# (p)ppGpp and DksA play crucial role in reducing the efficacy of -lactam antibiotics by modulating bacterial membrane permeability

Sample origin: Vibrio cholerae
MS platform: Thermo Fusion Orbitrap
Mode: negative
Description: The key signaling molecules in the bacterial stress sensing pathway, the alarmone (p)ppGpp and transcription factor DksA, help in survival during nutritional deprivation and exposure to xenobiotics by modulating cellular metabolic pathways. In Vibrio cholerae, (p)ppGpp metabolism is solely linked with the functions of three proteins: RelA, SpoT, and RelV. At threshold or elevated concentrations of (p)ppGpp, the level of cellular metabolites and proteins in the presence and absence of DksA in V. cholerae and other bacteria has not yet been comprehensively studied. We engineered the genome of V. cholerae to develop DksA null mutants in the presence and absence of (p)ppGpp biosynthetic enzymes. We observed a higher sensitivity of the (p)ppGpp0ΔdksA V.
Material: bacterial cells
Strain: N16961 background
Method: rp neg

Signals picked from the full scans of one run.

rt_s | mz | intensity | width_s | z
726 | 599.871 | 1.1e4 | 37 | -
726 | 170.944 | 1.0e4 | 69 | -
726 | 228.964 | 9.6e3 | 34 | -
726 | 634.823 | 9.0e3 | 16 | -
726 | 388.874 | 9.0e3 | 41 | -
726 | 94.925 | 8.5e3 | 43 | -
726 | 406.881 | 8.4e3 | 25 | -
726 | 146.983 | 6.6e3 | 23 | -
726 | 318.852 | 6.1e3 | 14 | -
726 | 506.861 | 6.0e3 | 27 | -
726 | 339.878 | 6.0e3 | 14 | -
726 | 216.922 | 5.9e3 | 16 | -
726 | 419.875 | 5.2e3 | 25 | -
726 | 426.848 | 4.0e3 | 18 | -
728 | 576.864 | 2.7e4 | 28 | -
728 | 463.896 | 2.3e4 | 34 | -
728 | 436.877 | 2.1e4 | 25 | -
728 | 402.885 | 1.8e4 | 27 | -
728 | 323.909 | 1.7e4 | 46 | -
728 | 202.918 | 1.6e4 | 32 | -
728 | 174.002 | 1.5e4 | 53 | -
728 | 243.956 | 1.5e4 | 53 | -
728 | 592.838 | 1.3e4 | 30 | -
728 | 370.887 | 1.3e4 | 28 | -
728 | 411.882 | 1.3e4 | 41 | -
728 | 324.869 | 1.3e4 | 25 | -
728 | 479.870 | 1.2e4 | 35 | -
728 | 492.899 | 1.0e4 | 32 | -
728 | 198.932 | 9.6e3 | 27 | -
728 | 712.839 | 9.0e3 | 25 | -
728 | 392.856 | 8.9e3 | 30 | -
728 | 336.895 | 8.9e3 | 18 | -
728 | 394.853 | 8.4e3 | 25 | -
728 | 254.906 | 7.9e3 | 30 | -
728 | 256.881 | 7.9e3 | 28 | -
728 | 249.964 | 7.7e3 | 50 | -
728 | 588.826 | 7.5e3 | 25 | -
728 | 560.887 | 7.3e3 | 32 | -
728 | 521.855 | 7.2e3 | 25 | -
728 | 780.826 | 5.5e3 | 18 | -
730 | 394.892 | 3.2e4 | 43 | -
730 | 543.213 | 2.9e4 | 27 | 1
730 | 531.884 | 1.8e4 | 37 | -
730 | 240.929 | 1.5e4 | 39 | -
730 | 660.825 | 1.3e4 | 23 | -
730 | 349.912 | 1.1e4 | 41 | -
730 | 276.924 | 9.7e3 | 34 | -
730 | 322.893 | 9.2e3 | 21 | -
730 | 284.925 | 8.2e3 | 20 | -
730 | 325.907 | 7.3e3 | 34 | -
730 | 386.861 | 7.2e3 | 23 | -
730 | 281.925 | 6.5e3 | 44 | -
730 | 609.828 | 6.3e3 | 14 | -
730 | 537.829 | 6.3e3 | 18 | -
730 | 230.900 | 5.7e3 | 41 | -
730 | 239.988 | 5.6e3 | 41 | -
730 | 702.810 | 5.4e3 | 16 | -
730 | 441.902 | 4.9e3 | 16 | -
730 | 360.858 | 4.2e3 | 12 | -
731 | 362.941 | 3.0e4 | 39 | 1
731 | 264.935 | 2.2e4 | 34 | -
731 | 374.907 | 1.9e4 | 53 | -
731 | 572.852 | 1.5e4 | 27 | -
731 | 598.855 | 1.4e4 | 37 | -
731 | 379.931 | 1.2e4 | 39 | -
731 | 112.999 | 1.1e4 | 71 | -
731 | 404.882 | 1.1e4 | 27 | -
731 | 308.916 | 1.1e4 | 35 | -
731 | 635.261 | 6.6e3 | 27 | -
731 | 582.809 | 6.5e3 | 23 | -
731 | 339.883 | 5.0e3 | 35 | -
733 | 104.954 | 3.4e4 | 32 | -
733 | 311.944 | 1.2e4 | 41 | -
733 | 384.863 | 1.2e4 | 39 | -
733 | 391.897 | 1.1e4 | 43 | -
733 | 547.857 | 1.0e4 | 30 | -
733 | 453.867 | 9.4e3 | 28 | -
733 | 666.842 | 9.2e3 | 27 | -
733 | 343.894 | 8.4e3 | 35 | -
733 | 458.868 | 7.4e3 | 37 | -
733 | 376.904 | 6.6e3 | 44 | -
733 | 480.886 | 6.1e3 | 39 | -
733 | 364.878 | 4.7e3 | 35 | -
733 | 125.001 | 3.7e3 | 16 | -
735 | 530.867 | 2.1e4 | 30 | -
735 | 400.910 | 1.6e4 | 35 | -
735 | 430.929 | 9.7e3 | 32 | -
735 | 520.838 | 7.9e3 | 34 | -
735 | 615.845 | 7.1e3 | 34 | -
735 | 605.888 | 5.6e3 | 50 | -
735 | 172.941 | 5.1e3 | 9 | -
735 | 76.988 | 4.7e3 | 53 | -
735 | 605.816 | 4.3e3 | 14 | -
735 | 147.970 | 4.3e3 | 34 | -
737 | 582.881 | 2.5e4 | 37 | -
737 | 462.880 | 2.2e4 | 35 | -
737 | 650.868 | 1.4e4 | 34 | -
737 | 90.995 | 1.1e4 | 14 | -
737 | 536.884 | 9.9e3 | 37 | -
737 | 296.890 | 9.8e3 | 44 | -
737 | 417.900 | 9.2e3 | 32 | -
737 | 485.887 | 8.1e3 | 35 | -
737 | 228.903 | 7.2e3 | 37 | -
737 | 640.840 | 6.9e3 | 39 | -
737 | 578.869 | 6.0e3 | 30 | -
737 | 734.830 | 5.7e3 | 27 | -
737 | 728.812 | 5.6e3 | 25 | -
737 | 393.894 | 5.6e3 | 35 | -
737 | 146.987 | 4.5e3 | 27 | -
739 | 306.919 | 3.4e4 | 43 | -
739 | 469.913 | 1.5e4 | 58 | -
739 | 588.898 | 9.2e3 | 51 | -
739 | 452.851 | 8.2e3 | 27 | -
739 | 683.833 | 6.9e3 | 19 | -
739 | 396.891 | 6.8e3 | 41 | -
739 | 410.865 | 5.5e3 | 34 | -
739 | 667.859 | 5.3e3 | 30 | -
739 | 184.916 | 5.2e3 | 69 | -
739 | 486.903 | 4.8e3 | 64 | -
739 | 708.828 | 4.0e3 | 14 | -
740 | 332.922 | 1.9e4 | 39 | -
740 | 91.014 | 1.4e4 | 18 | -
740 | 162.940 | 1.2e4 | 37 | -
740 | 537.901 | 1.0e4 | 37 | -
740 | 510.882 | 8.6e3 | 32 | -
740 | 390.881 | 6.5e3 | 39 | -
740 | 548.874 | 6.4e3 | 34 | -
740 | 604.872 | 6.1e3 | 46 | -
740 | 269.212 | 4.5e3 | 48 | -
740 | 407.871 | 3.8e3 | 21 | -
740 | 364.939 | 3.7e3 | 16 | -
742 | 154.974 | 2.9e4 | 44 | -
742 | 452.923 | 2.9e4 | 41 | -
742 | 244.972 | 1.1e4 | 41 | -
742 | 90.994 | 1.1e4 | 27 | -
742 | 459.884 | 8.5e3 | 46 | -
742 | 166.994 | 7.8e3 | 21 | -
742 | 172.958 | 6.7e3 | 44 | -
742 | 718.856 | 6.1e3 | 25 | -
742 | 181.977 | 5.9e3 | 73 | -
742 | 444.891 | 4.9e3 | 34 | -
742 | 473.852 | 4.3e3 | 12 | -
742 | 594.842 | 4.2e3 | 18 | -
742 | 408.887 | 3.5e3 | 39 | -
744 | 468.897 | 1.4e4 | 43 | -
744 | 442.894 | 1.3e4 | 44 | -
744 | 498.916 | 5.7e3 | 34 | -
744 | 202.961 | 4.5e3 | 71 | -
744 | 222.949 | 3.0e3 | 16 | -
746 | 520.911 | 1.7e4 | 41 | -
746 | 280.938 | 1.5e4 | 30 | -
746 | 184.950 | 7.5e3 | 53 | -
746 | 553.875 | 5.8e3 | 34 | -
746 | 187.934 | 4.1e3 | 27 | -
747 | 401.926 | 2.1e4 | 66 | -
747 | 398.887 | 3.3e3 | 9 | -
749 | 204.957 | 1.0e4 | 53 | -
749 | 201.932 | 8.6e3 | 21 | -
749 | 114.990 | 8.0e3 | 9 | -
749 | 145.950 | 5.1e3 | 50 | -
749 | 298.944 | 4.4e3 | 62 | -
749 | 543.846 | 3.4e3 | 21 | -
749 | 135.031 | 3.3e3 | 16 | -
751 | 330.921 | 6.0e3 | 25 | -
751 | 527.872 | 4.8e3 | 46 | -
751 | 136.983 | 4.2e3 | 19 | -
751 | 127.001 | 3.7e3 | 19 | -
753 | 96.969 | 3.0e4 | 37 | -
753 | 214.953 | 5.2e3 | 57 | -
753 | 469.841 | 3.9e3 | 9 | -
753 | 507.876 | 3.0e3 | 16 | -
755 | 367.907 | 4.8e3 | 28 | -
755 | 672.860 | 3.8e3 | 19 | -
755 | 251.902 | 2.5e3 | 18 | -
756 | 134.047 | 3.2e4 | 64 | -
756 | 219.952 | 5.9e3 | 43 | -
756 | 222.950 | 4.4e3 | 37 | -
756 | 172.941 | 4.1e3 | 34 | -
756 | 432.865 | 3.5e3 | 16 | -
756 | 131.980 | 3.4e3 | 23 | -
758 | 201.889 | 7.8e3 | 46 | -
758 | 203.886 | 5.2e3 | 37 | -
758 | 196.947 | 4.6e3 | 50 | -
758 | 232.945 | 4.0e3 | 25 | -
758 | 241.010 | 2.4e3 | 11 | -
760 | 173.549 | 6.2e3 | 19 | -
760 | 254.927 | 4.6e3 | 27 | -
760 | 173.118 | 3.4e3 | 9 | -
762 | 101.024 | 2.9e4 | 39 | -
762 | 320.953 | 7.7e3 | 35 | -
762 | 164.998 | 6.5e3 | 41 | -
762 | 152.925 | 4.2e3 | 46 | -
763 | 270.971 | 1.6e4 | 41 | -
763 | 606.075 | 3.6e3 | 11 | -
765 | 91.014 | 1.3e4 | 55 | -
765 | 356.920 | 9.0e3 | 39 | -
767 | 192.993 | 3.3e4 | 48 | -
767 | 160.842 | 2.8e4 | 19 | -
767 | 129.019 | 1.7e4 | 64 | -
767 | 511.853 | 4.4e3 | 50 | -
767 | 132.030 | 4.4e3 | 73 | -
769 | 124.040 | 4.2e3 | 23 | -
769 | 292.958 | 3.3e3 | 48 | -
769 | 125.024 | 2.8e3 | 27 | -
770 | 177.957 | 1.1e4 | 84 | -
770 | 91.235 | 7.8e3 | 14 | -
770 | 90.773 | 7.7e3 | 55 | -
772 | 101.024 | 3.3e4 | 14 | -
772 | 242.976 | 9.9e3 | 50 | -
772 | 280.941 | 4.5e3 | 14 | -
772 | 193.952 | 4.0e3 | 36 | -
772 | 141.019 | 3.8e3 | 28 | -
772 | 259.023 | 3.1e3 | 14 | -
774 | 112.999 | 1.5e4 | 37 | -
774 | 110.985 | 5.9e3 | 73 | -
774 | 74.025 | 4.0e3 | 14 | -
774 | 218.931 | 3.3e3 | 27 | -
774 | 185.118 | 3.1e3 | 12 | -
774 | 221.903 | 2.7e3 | 25 | -
776 | 439.587 | 4.1e3 | 14 | -
776 | 186.934 | 3.1e3 | 11 | -
776 | 424.912 | 2.8e3 | 12 | -
778 | 90.995 | 1.2e4 | 30 | -
778 | 171.832 | 4.5e3 | 61 | -
778 | 260.932 | 3.4e3 | 16 | -
778 | 233.861 | 2.9e3 | 19 | -
779 | 440.912 | 3.7e3 | 21 | -
779 | 401.853 | 3.7e3 | 14 | -
781 | 238.937 | 5.7e3 | 50 | -
781 | 388.891 | 4.2e3 | 27 | -
781 | 169.087 | 3.5e3 | 48 | -
781 | 307.856 | 3.2e3 | 9 | -
781 | 478.923 | 3.1e3 | 11 | -
783 | 318.930 | 4.4e3 | 18 | -
783 | 297.901 | 3.5e3 | 14 | -
783 | 444.890 | 3.2e3 | 21 | -
785 | 90.993 | 1.6e4 | 9 | -
785 | 348.859 | 4.9e3 | 50 | -
785 | 367.907 | 4.2e3 | 20 | -
785 | 142.975 | 3.3e3 | 30 | -
786 | 217.866 | 2.0e4 | 23 | -
786 | 187.934 | 4.2e3 | 50 | -
786 | 179.035 | 4.1e3 | 61 | -
786 | 222.985 | 3.8e3 | 18 | -
786 | 338.916 | 3.7e3 | 27 | -
786 | 554.891 | 2.7e3 | 11 | -
788 | 561.541 | 4.4e3 | 16 | -
790 | 90.993 | 1.8e4 | 9 | -
790 | 382.940 | 5.3e3 | 48 | -
790 | 88.988 | 4.1e3 | 36 | -
790 | 314.953 | 4.0e3 | 34 | -
790 | 321.905 | 3.0e3 | 14 | -
790 | 172.098 | 2.7e3 | 22 | -
792 | 196.944 | 1.5e4 | 48 | -
792 | 504.865 | 4.1e3 | 11 | -
792 | 588.656 | 3.9e3 | 14 | -
792 | 269.212 | 3.9e3 | 25 | -
792 | 320.904 | 3.4e3 | 18 | -
792 | 150.947 | 3.2e3 | 18 | -
792 | 520.837 | 2.7e3 | 18 | -
793 | 127.001 | 4.1e3 | 32 | -
793 | 340.900 | 3.9e3 | 37 | -
793 | 324.881 | 3.0e3 | 11 | -
795 | 156.030 | 3.4e3 | 18 | -
795 | 439.587 | 2.7e3 | 14 | -
797 | 197.890 | 2.9e4 | 7 | -
797 | 102.949 | 1.9e4 | 7 | -
797 | 136.910 | 1.6e4 | 9 | -
797 | 216.877 | 1.6e4 | 7 | -
797 | 194.924 | 1.4e4 | 7 | -
797 | 182.897 | 1.4e4 | 7 | -
797 | 224.909 | 1.2e4 | 13 | -
797 | 185.866 | 1.1e4 | 7 | -
797 | 316.875 | 1.1e4 | 7 | -
797 | 160.844 | 8.3e3 | 14 | -
797 | 278.903 | 7.8e3 | 9 | -
797 | 144.943 | 7.5e3 | 23 | -
797 | 262.912 | 5.0e3 | 16 | -
797 | 244.986 | 4.1e3 | 23 | -
797 | 90.952 | 2.6e3 | 22 | -
799 | 117.019 | 3.4e4 | 103 | -
799 | 245.950 | 3.9e3 | 48 | -
799 | 92.010 | 3.4e3 | 11 | -
799 | 408.887 | 2.8e3 | 20 | -
799 | 235.909 | 2.3e3 | 13 | -
801 | 91.235 | 6.4e3 | 23 | -
801 | 364.896 | 4.3e3 | 32 | -
801 | 181.947 | 3.5e3 | 30 | -
803 | 91.014 | 1.8e4 | 13 | -
803 | 114.990 | 5.7e3 | 7 | -
803 | 185.118 | 4.1e3 | 34 | -
803 | 525.129 | 3.7e3 | 9 | -
803 | 330.899 | 3.2e3 | 16 | -
803 | 138.860 | 2.9e3 | 16 | -
803 | 459.875 | 2.9e3 | 11 | -
803 | 266.851 | 2.4e3 | 19 | -
804 | 362.935 | 6.0e3 | 73 | -
804 | 482.900 | 4.5e3 | 53 | -
804 | 139.040 | 2.8e3 | 23 | -
806 | 236.937 | 4.4e3 | 68 | -
806 | 198.923 | 4.1e3 | 12 | -
806 | 212.929 | 3.2e3 | 34 | -
808 | 90.774 | 5.0e3 | 11 | -
808 | 250.145 | 3.7e3 | 14 | -
808 | 258.819 | 3.3e3 | 19 | -
808 | 349.912 | 3.2e3 | 30 | -
808 | 187.863 | 3.0e3 | 11 | -
808 | 547.857 | 2.9e3 | 18 | -
808 | 153.900 | 2.7e3 | 12 | -
810 | 196.944 | 1.5e4 | 9 | -
810 | 220.845 | 3.3e3 | 14 | -
810 | 255.233 | 3.1e3 | 18 | -
812 | 456.879 | 3.4e3 | 14 | -
812 | 598.854 | 3.2e3 | 12 | -
812 | 232.935 | 3.1e3 | 21 | -
813 | 208.936 | 7.2e3 | 18 | -
813 | 565.048 | 2.5e3 | 21 | -
815 | 229.937 | 2.9e3 | 9 | -
817 | 280.940 | 4.3e3 | 30 | -
817 | 320.904 | 3.7e3 | 23 | -
817 | 417.900 | 2.7e3 | 14 | -
819 | 307.896 | 4.1e3 | 27 | -
820 | 354.945 | 2.2e3 | 11 | -
822 | 208.932 | 3.3e3 | 9 | -
822 | 367.907 | 3.1e3 | 19 | -
824 | 317.892 | 3.4e3 | 11 | -
824 | 190.978 | 2.6e3 | 18 | -
826 | 232.859 | 4.1e3 | 21 | -
827 | 166.833 | 3.1e3 | 19 | -
829 | 365.884 | 4.7e3 | 27 | -
829 | 244.986 | 3.7e3 | 14 | -
829 | 278.903 | 2.7e3 | 14 | -
